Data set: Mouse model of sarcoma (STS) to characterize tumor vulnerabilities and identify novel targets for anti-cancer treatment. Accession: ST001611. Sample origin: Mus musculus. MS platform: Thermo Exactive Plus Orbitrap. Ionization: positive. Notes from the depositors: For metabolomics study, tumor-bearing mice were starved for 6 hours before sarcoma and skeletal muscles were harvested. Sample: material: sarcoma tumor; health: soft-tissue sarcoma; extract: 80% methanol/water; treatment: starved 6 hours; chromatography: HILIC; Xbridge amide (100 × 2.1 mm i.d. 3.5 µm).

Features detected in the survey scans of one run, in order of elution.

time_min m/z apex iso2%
6.99 172.097 4.9e4 -
6.99 154.044 4.1e4 -
6.99 236.075 4.0e4 -
6.99 89.107 3.0e4 -
6.99 255.119 3.0e4 -
6.99 301.143 3.0e4 -
6.99 268.141 2.9e4 -
6.99 271.097 2.6e4 -
6.99 186.076 2.6e4 -
6.99 416.261 2.5e4 -
6.99 252.102 2.5e4 -
6.99 113.060 2.5e4 -
6.99 128.071 2.5e4 -
6.99 138.055 2.3e4 -
6.99 363.239 2.0e4 -
6.99 279.134 2.0e4 -
6.99 269.040 1.9e4 -
7.02 101.071 3.0e5 -
7.02 116.986 2.8e5 -
7.02 203.053 2.3e5 -
7.02 142.086 2.3e5 -
7.02 123.055 2.1e5 -
7.02 230.070 1.9e5 -
7.02 160.046 1.4e5 -
7.02 152.047 1.3e5 -
7.02 116.107 9.7e4 -
7.02 86.099 8.4e4 -
7.02 155.043 6.6e4 -
7.02 119.019 5.9e4 -
7.02 376.223 5.8e4 -
7.02 133.061 5.5e4 -
7.02 184.064 5.5e4 -
7.02 102.128 5.3e4 -
7.02 175.002 5.2e4 -
7.02 130.159 5.0e4 -
7.02 148.097 4.8e4 -
7.02 90.055 4.1e4 -
7.02 115.050 3.9e4 -
7.02 137.059 2.8e4 -
7.02 134.996 2.7e4 -
7.02 150.078 2.5e4 -
7.02 146.092 2.4e4 -
7.02 183.044 2.3e4 -
7.02 128.107 2.2e4 -
7.02 127.016 1.9e4 -
7.04 262.069 2.2e5 -
7.04 158.118 1.9e5 -
7.04 206.103 1.4e5 -
7.04 251.075 6.2e4 -
7.04 221.092 3.3e4 -
7.04 382.133 2.8e4 -
7.04 188.092 2.4e4 -
7.04 469.201 2.3e4 -
7.04 103.032 2.2e4 -
7.04 229.093 2.1e4 -
7.04 215.158 2.1e4 -
7.04 211.076 2.0e4 -
7.04 415.234 1.9e4 -
7.04 157.170 1.9e4 -
7.06 74.097 2.1e5 -
7.06 247.058 1.9e5 -
7.06 588.111 1.2e5 -
7.06 85.028 6.4e4 -
7.06 99.531 2.8e4 -
7.06 319.100 2.8e4 -
7.06 85.065 2.5e4 -
7.06 103.095 2.3e4 -
7.06 202.056 2.1e4 -
7.06 156.150 1.9e4 -
7.08 363.174 1.0e5 -
7.08 123.040 6.5e4 -
7.08 170.048 5.6e4 -
7.08 219.135 5.2e4 -
7.08 192.160 3.4e4 -
7.08 159.065 3.2e4 -
7.08 145.076 2.5e4 -
7.08 280.103 2.5e4 -
7.08 172.040 2.2e4 -
7.08 83.999 1.9e4 -
7.08 162.006 1.8e4 -
7.10 335.218 1.9e5 -
7.10 158.129 1.4e5 -
7.10 240.121 1.2e5 -
7.10 232.049 1.2e5 -
7.10 102.055 1.1e5 -
7.10 273.121 1.1e5 -
7.10 102.103 8.3e4 -
7.10 271.163 7.9e4 -
7.10 249.181 7.3e4 -
7.10 87.026 7.0e4 -
7.10 200.077 6.9e4 -
7.10 154.084 6.8e4 -
7.10 261.181 6.7e4 -
7.10 194.022 6.7e4 -
7.10 184.046 6.4e4 -
7.10 248.027 6.3e4 -
7.10 189.123 6.0e4 -
7.10 213.055 4.8e4 -
7.10 183.062 4.6e4 -
7.10 206.016 3.4e4 -
7.10 227.998 2.4e4 -
7.10 286.108 2.4e4 -
7.10 98.979 2.3e4 -
7.10 199.001 2.2e4 -
7.10 292.103 2.2e4 -
7.10 85.076 2.2e4 -
7.10 192.138 1.9e4 -
7.10 564.426 1.8e4 -
7.13 118.092 2.1e5 47
7.13 274.092 1.5e5 -
7.13 118.080 1.2e5 -
7.13 216.054 8.8e4 -
7.13 82.014 8.6e4 -
7.13 118.101 8.2e4 -
7.13 283.163 6.7e4 -
7.13 229.032 5.6e4 -
7.13 176.140 3.4e4 -
7.13 102.009 3.0e4 -
7.13 188.005 2.8e4 -
7.13 177.007 2.7e4 -
7.13 151.056 2.5e4 -
7.13 223.108 2.5e4 -
7.13 212.021 2.3e4 -
7.13 198.989 2.1e4 -
7.15 181.029 3.7e5 -
7.15 143.036 2.8e5 -
7.15 119.083 2.8e5 -
7.15 166.052 1.9e5 -
7.15 101.008 1.7e5 -
7.15 82.998 1.3e5 -
7.15 102.968 6.4e4 -
7.15 180.979 6.2e4 -
7.15 97.991 5.1e4 -
7.15 94.045 4.8e4 -
7.15 155.974 4.4e4 -
7.15 150.052 4.4e4 -
7.15 177.135 3.8e4 -
7.15 178.123 3.8e4 -
7.15 112.978 3.2e4 -
7.15 90.526 3.2e4 -
7.15 200.023 3.1e4 -
7.15 103.006 2.5e4 -
7.15 151.097 2.5e4 -
7.15 168.052 2.4e4 -
7.15 112.087 1.9e4 -
7.17 102.091 3.0e5 -
7.17 101.071 2.9e5 -
7.17 246.134 1.9e5 -
7.17 82.537 1.3e5 -
7.17 152.071 8.8e4 -
7.17 146.165 8.1e4 -
7.17 244.177 7.4e4 -
7.17 165.114 7.3e4 -
7.17 326.146 6.6e4 -
7.17 74.060 5.8e4 -
7.17 198.043 3.5e4 -
7.17 322.107 3.3e4 -
7.17 222.113 2.4e4 -
7.17 83.536 2.3e4 -
7.17 84.995 2.2e4 -
7.17 70.065 1.9e4 -
7.19 229.155 2.9e5 -
7.19 207.029 1.9e5 -
7.19 162.076 1.7e5 -
7.19 144.113 1.1e5 -
7.19 178.087 9.6e4 -
7.19 220.082 9.5e4 -
7.19 84.044 6.6e4 -
7.21 293.059 2.2e5 -
7.21 543.088 1.7e5 -
7.21 190.026 1.2e5 -
7.21 306.994 1.2e5 -
7.21 160.076 1.1e5 -
7.21 525.044 9.2e4 -
7.23 273.018 2.6e5 -
7.23 130.022 1.6e5 -
7.23 125.835 1.2e5 -
7.23 130.017 1.2e5 -
7.23 708.562 8.8e4 -
7.25 80.964 4.0e5 -
7.25 645.055 1.1e5 -
7.25 96.995 1.0e5 -
7.25 97.344 5.6e4 -
7.25 109.010 5.3e4 -
7.25 71.061 2.5e4 -
7.27 396.023 3.2e5 -
7.27 91.054 3.0e5 -
7.27 271.008 1.8e5 -
7.27 255.028 1.7e5 -
7.27 395.526 1.7e5 -
7.27 393.078 1.7e5 -
7.27 501.568 1.5e5 -
7.27 830.629 1.5e5 -
7.27 129.014 1.5e5 -
7.27 158.154 1.5e5 -
7.27 163.978 1.4e5 -
7.27 509.580 1.3e5 -
7.27 583.547 1.2e5 -
7.27 388.536 1.2e5 -
7.27 512.052 1.0e5 -
